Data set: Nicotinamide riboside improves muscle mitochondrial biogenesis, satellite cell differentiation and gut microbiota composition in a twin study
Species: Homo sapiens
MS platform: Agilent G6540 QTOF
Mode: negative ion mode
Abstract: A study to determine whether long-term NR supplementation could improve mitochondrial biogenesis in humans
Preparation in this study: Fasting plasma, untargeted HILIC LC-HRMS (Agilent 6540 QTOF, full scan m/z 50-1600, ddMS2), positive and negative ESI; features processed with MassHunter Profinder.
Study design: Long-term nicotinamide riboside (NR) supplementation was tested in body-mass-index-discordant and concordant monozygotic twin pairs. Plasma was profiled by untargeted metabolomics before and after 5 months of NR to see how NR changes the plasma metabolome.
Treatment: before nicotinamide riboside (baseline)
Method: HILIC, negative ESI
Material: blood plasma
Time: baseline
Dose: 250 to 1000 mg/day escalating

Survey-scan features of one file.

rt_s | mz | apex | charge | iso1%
157 | 764.993 | 8.2e2 | - | -
157 | 478.997 | 7.7e2 | - | -
157 | 658.994 | 7.7e2 | - | -
158 | 376.993 | 9.7e2 | - | -
158 | 509.001 | 9.3e2 | - | -
158 | 499.000 | 8.8e2 | - | -
158 | 447.003 | 7.9e2 | - | -
158 | 500.995 | 1.2e3 | - | -
158 | 396.994 | 1.1e3 | - | -
158 | 342.030 | 8.5e2 | - | -
158 | 989.006 | 8.3e2 | - | -
158 | 685.002 | 8.2e2 | - | -
158 | 750.999 | 7.8e2 | - | -
159 | 522.998 | 1.1e3 | - | -
159 | 368.986 | 1.1e3 | - | -
159 | 413.001 | 8.4e2 | - | -
159 | 813.005 | 8.3e2 | - | -
159 | 444.989 | 7.9e2 | - | -
159 | 582.997 | 9.7e2 | - | -
159 | 667.007 | 9.2e2 | - | -
159 | 436.993 | 8.8e2 | - | -
159 | 648.998 | 8.0e2 | - | -
160 | 416.996 | 1.1e3 | - | -
160 | 400.996 | 1.1e3 | - | -
160 | 777.004 | 9.9e2 | - | -
160 | 461.001 | 9.1e2 | - | -
160 | 230.988 | 9.0e2 | - | -
160 | 398.994 | 7.8e2 | - | -
160 | 715.001 | 7.7e2 | - | -
161 | 378.994 | 9.4e2 | - | -
161 | 779.003 | 8.8e2 | - | -
161 | 504.996 | 8.6e2 | - | -
161 | 683.005 | 7.7e2 | - | -
161 | 578.998 | 7.7e2 | - | -
161 | 372.990 | 1.1e3 | - | -
161 | 588.996 | 1.0e3 | - | -
161 | 370.997 | 8.8e2 | - | -
161 | 366.996 | 8.1e2 | - | -
161 | 645.000 | 8.0e2 | - | -
161 | 360.996 | 8.0e2 | - | -
161 | 713.003 | 7.6e2 | - | -
162 | 613.002 | 1.1e3 | - | -
162 | 382.994 | 9.8e2 | - | -
162 | 669.002 | 9.2e2 | - | -
162 | 520.995 | 8.8e2 | - | -
162 | 548.996 | 8.1e2 | - | -
162 | 514.998 | 1.0e3 | - | -
162 | 346.995 | 9.8e2 | - | -
162 | 306.997 | 9.5e2 | - | -
162 | 739.004 | 9.1e2 | - | -
162 | 586.995 | 8.7e2 | - | -
162 | 757.002 | 8.6e2 | - | -
162 | 516.999 | 8.3e2 | - | -
162 | 274.992 | 8.1e2 | - | -
162 | 298.996 | 7.7e2 | - | -
163 | 564.996 | 1.0e3 | - | -
163 | 482.999 | 9.4e2 | - | -
163 | 734.996 | 8.6e2 | - | -
163 | 460.994 | 7.8e2 | - | -
164 | 374.990 | 1.2e3 | - | -
164 | 420.994 | 9.7e2 | - | -
164 | 332.998 | 9.6e2 | - | -
164 | 316.988 | 8.4e2 | - | -
164 | 537.002 | 8.2e2 | - | -
164 | 570.995 | 9.8e2 | - | -
164 | 653.000 | 8.0e2 | - | -
165 | 694.994 | 8.1e2 | - | -
165 | 657.002 | 7.8e2 | - | -
166 | 300.992 | 1.0e3 | - | -
166 | 454.999 | 9.6e2 | - | -
166 | 663.001 | 9.1e2 | - | -
166 | 696.999 | 9.1e2 | - | -
166 | 731.002 | 8.6e2 | - | -
166 | 608.994 | 8.3e2 | - | -
166 | 755.002 | 8.0e2 | - | -
166 | 525.001 | 7.7e2 | - | -
166 | 595.001 | 9.8e2 | - | -
166 | 392.987 | 7.9e2 | - | -
166 | 492.989 | 7.8e2 | - | -
167 | 432.998 | 9.0e2 | - | -
167 | 354.985 | 8.4e2 | - | -
167 | 448.998 | 8.4e2 | - | -
167 | 474.991 | 8.3e2 | - | -
167 | 356.991 | 1.0e3 | - | -
167 | 619.001 | 9.7e2 | 1 | 46
167 | 563.006 | 9.0e2 | - | -
167 | 580.997 | 8.2e2 | - | -
167 | 524.992 | 7.8e2 | - | -
168 | 512.998 | 1.0e3 | - | -
168 | 380.992 | 9.4e2 | - | -
168 | 394.991 | 9.1e2 | - | -
168 | 476.993 | 8.4e2 | - | -
168 | 667.001 | 7.7e2 | - | -
169 | 549.002 | 9.8e2 | - | -
169 | 368.982 | 9.6e2 | - | -
169 | 396.996 | 8.6e2 | - | -
169 | 541.001 | 8.4e2 | - | -
169 | 673.000 | 7.9e2 | - | -
169 | 310.996 | 7.8e2 | - | -
169 | 650.996 | 7.6e2 | - | -
